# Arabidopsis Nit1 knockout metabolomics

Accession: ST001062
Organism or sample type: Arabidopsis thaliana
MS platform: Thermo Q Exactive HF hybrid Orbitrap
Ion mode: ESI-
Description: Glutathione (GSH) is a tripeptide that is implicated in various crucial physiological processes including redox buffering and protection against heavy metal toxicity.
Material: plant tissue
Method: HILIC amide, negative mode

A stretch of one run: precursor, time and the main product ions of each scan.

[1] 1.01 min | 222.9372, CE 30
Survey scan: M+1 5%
strong (>30%): 126.9040

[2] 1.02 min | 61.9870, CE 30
strong (>30%): 61.9870

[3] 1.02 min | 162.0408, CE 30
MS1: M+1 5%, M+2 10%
strong (>30%): 114.0373 57.9744 162.0421 115.9194
medium (5-30%): 135.0551 61.9872 134.0066 134.0607 125.8720 109.0397 106.0647

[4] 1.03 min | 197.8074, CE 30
strong (>30%): 197.8075 162.8383 160.8413

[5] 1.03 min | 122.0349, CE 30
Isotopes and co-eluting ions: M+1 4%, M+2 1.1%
strong (>30%): 95.0239 122.0319 61.9871
medium (5-30%): 57.9745 53.0581

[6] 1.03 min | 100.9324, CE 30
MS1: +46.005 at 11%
strong (>30%): 100.9324
weak (<5%): 83.0829 78.9229 81.1047

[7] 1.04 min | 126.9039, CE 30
strong (>30%): 126.9040

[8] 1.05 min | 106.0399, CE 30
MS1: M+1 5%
strong (>30%): 65.0132 106.0399

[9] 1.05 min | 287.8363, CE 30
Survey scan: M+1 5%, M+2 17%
strong (>30%): 229.8607
medium (5-30%): 57.9744
weak (<5%): 165.9160

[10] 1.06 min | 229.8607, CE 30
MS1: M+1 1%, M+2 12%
strong (>30%): 229.8608 57.9744
medium (5-30%): 165.9160

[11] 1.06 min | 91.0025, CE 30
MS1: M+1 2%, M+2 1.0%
strong (>30%): 53.8988 87.3379

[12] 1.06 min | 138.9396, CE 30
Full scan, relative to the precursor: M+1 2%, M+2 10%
strong (>30%): 57.9744

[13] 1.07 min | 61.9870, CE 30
strong (>30%): 61.9870

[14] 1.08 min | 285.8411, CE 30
strong (>30%): 227.8655
medium (5-30%): 57.9743
weak (<5%): 163.9202

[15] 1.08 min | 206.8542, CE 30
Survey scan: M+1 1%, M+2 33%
strong (>30%): 57.9744 206.8544

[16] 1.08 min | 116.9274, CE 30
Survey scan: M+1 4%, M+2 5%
strong (>30%): 116.9274
medium (5-30%): 99.9245
weak (<5%): 106.0837

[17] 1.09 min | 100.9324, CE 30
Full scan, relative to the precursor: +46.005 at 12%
strong (>30%): 100.9324
weak (<5%): 73.0282

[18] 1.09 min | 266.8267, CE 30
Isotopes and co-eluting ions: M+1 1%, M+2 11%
strong (>30%): 208.8510
medium (5-30%): 206.8544 57.9743

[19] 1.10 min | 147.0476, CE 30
strong (>30%): 61.9870
medium (5-30%): 102.9477 57.9743 87.9240 114.1253 58.9576

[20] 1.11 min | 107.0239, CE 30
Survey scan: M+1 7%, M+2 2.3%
strong (>30%): 90.3183 82.7380 77.0934 53.4113

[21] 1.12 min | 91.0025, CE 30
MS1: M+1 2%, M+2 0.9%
strong (>30%): 64.0503 64.0461 54.5174 57.7939

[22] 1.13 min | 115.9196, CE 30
strong (>30%): 115.9197
medium (5-30%): 99.9247 89.0131 87.9450 73.0673

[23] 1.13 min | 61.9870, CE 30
strong (>30%): 61.9870

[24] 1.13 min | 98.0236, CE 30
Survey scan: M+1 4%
strong (>30%): 98.0235 56.7782 61.2904 52.9618 57.1642 80.5583

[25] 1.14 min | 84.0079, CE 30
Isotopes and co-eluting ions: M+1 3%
strong (>30%): 84.0080
medium (5-30%): 84.2272

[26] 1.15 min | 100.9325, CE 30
strong (>30%): 100.9324
medium (5-30%): 73.0282
weak (<5%): 59.0125 71.0126

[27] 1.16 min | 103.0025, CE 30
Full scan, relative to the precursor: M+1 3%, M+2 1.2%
strong (>30%): 75.0074
medium (5-30%): 61.0135 54.0570

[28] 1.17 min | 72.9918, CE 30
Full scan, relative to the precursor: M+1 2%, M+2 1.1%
strong (>30%): 72.9918
weak (<5%): 73.2054 71.7656

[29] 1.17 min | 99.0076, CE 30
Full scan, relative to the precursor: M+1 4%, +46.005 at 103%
strong (>30%): 71.0125 99.0078

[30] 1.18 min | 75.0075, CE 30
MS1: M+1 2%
strong (>30%): 75.0074
medium (5-30%): 55.4953 71.5892 72.1436 63.3291 62.3134 50.2882 52.3458 61.1341 59.0019 58.0166 50.1516 67.5307 50.3742 52.8873 62.3632 59.9878 64.0104

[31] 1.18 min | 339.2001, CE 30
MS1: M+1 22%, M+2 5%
strong (>30%): 339.1999
weak (<5%): 183.0115

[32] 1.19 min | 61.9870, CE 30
strong (>30%): 61.9870

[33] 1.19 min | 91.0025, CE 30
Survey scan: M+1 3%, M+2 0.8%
strong (>30%): 51.3991

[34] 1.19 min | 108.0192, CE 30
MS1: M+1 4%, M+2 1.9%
strong (>30%): 65.9973
medium (5-30%): 108.0190

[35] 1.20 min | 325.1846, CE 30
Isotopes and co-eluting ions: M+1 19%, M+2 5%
strong (>30%): 325.1843
medium (5-30%): 183.0115

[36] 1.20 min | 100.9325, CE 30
strong (>30%): 100.9324
weak (<5%): 73.0282 59.0126 78.0467

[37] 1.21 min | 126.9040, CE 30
strong (>30%): 126.9039
weak (<5%): 126.9262 126.8753

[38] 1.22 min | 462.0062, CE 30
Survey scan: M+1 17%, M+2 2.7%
strong (>30%): 126.9040

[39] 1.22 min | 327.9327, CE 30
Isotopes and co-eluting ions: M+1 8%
strong (>30%): 126.9040

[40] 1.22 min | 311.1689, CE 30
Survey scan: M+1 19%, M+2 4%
strong (>30%): 311.1689
medium (5-30%): 183.0115

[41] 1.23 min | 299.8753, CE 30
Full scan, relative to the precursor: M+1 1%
strong (>30%): 126.9040
medium (5-30%): 254.8175

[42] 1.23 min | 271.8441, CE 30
strong (>30%): 126.9040
medium (5-30%): 271.8441 254.8175 144.8707

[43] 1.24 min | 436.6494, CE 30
strong (>30%): 126.9041 214.0634 311.1712
medium (5-30%): 394.8029 352.0401 407.8845 67.0492

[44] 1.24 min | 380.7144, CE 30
strong (>30%): 126.9040
medium (5-30%): 380.7144 312.1728

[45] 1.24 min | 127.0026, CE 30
strong (>30%): 126.9040
weak (<5%): 126.8819 126.9312 126.9271

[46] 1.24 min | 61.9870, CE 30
strong (>30%): 61.9870

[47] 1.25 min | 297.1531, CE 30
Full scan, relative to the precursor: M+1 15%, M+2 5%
strong (>30%): 297.1530
medium (5-30%): 183.0114

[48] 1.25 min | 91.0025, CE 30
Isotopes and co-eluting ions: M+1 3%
strong (>30%): 83.1676 79.8985 65.9930

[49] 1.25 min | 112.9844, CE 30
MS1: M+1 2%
strong (>30%): 68.9944
weak (<5%): 112.9845

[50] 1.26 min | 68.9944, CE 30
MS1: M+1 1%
strong (>30%): 68.9945

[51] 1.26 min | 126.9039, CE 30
strong (>30%): 126.9040
weak (<5%): 83.0489 65.0382

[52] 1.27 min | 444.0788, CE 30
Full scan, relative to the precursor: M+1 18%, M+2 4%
strong (>30%): 61.9870

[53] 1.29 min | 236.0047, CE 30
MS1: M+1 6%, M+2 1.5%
strong (>30%): 61.9871

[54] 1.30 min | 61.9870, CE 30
strong (>30%): 61.9870

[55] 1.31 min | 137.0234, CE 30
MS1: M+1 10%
strong (>30%): 93.0334 137.0234

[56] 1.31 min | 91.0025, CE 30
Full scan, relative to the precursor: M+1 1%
strong (>30%): 55.7226 53.0261 51.6500 66.4122

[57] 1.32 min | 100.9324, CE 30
strong (>30%): 100.9324
medium (5-30%): 73.0281
weak (<5%): 59.0124 72.9919 57.0329

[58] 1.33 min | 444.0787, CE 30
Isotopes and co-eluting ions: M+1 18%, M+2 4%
strong (>30%): 61.9870

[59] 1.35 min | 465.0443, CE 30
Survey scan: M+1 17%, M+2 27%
strong (>30%): 82.9529

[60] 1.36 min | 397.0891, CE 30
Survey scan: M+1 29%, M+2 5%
strong (>30%): 61.9871
medium (5-30%): 82.9530 175.0239 79.9561

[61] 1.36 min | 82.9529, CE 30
strong (>30%): 82.9529
medium (5-30%): 66.9580

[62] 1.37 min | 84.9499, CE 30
strong (>30%): 84.9500
medium (5-30%): 68.9550
weak (<5%): 52.9601

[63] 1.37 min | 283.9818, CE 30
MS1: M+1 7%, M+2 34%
strong (>30%): 82.9529

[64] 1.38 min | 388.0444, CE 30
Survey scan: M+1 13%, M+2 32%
strong (>30%): 82.9529

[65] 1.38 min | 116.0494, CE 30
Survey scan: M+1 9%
strong (>30%): 116.0495
weak (<5%): 91.8651

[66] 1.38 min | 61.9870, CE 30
strong (>30%): 61.9870

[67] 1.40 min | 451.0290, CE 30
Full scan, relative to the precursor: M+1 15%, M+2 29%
strong (>30%): 82.9529

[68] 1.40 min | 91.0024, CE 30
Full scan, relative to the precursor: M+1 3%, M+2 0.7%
strong (>30%): 66.9292

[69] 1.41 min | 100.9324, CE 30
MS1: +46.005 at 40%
strong (>30%): 100.9324
medium (5-30%): 73.0281
weak (<5%): 59.0124 71.0126

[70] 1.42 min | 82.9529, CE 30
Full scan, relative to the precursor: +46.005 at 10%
strong (>30%): 82.9529
medium (5-30%): 66.9579

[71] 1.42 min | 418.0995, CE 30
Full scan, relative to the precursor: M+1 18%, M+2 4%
strong (>30%): 61.9870

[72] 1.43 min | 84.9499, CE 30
strong (>30%): 84.9500
medium (5-30%): 68.9550

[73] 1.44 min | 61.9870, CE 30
strong (>30%): 61.9870

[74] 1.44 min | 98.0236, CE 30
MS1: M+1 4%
strong (>30%): 98.0238
medium (5-30%): 79.5732
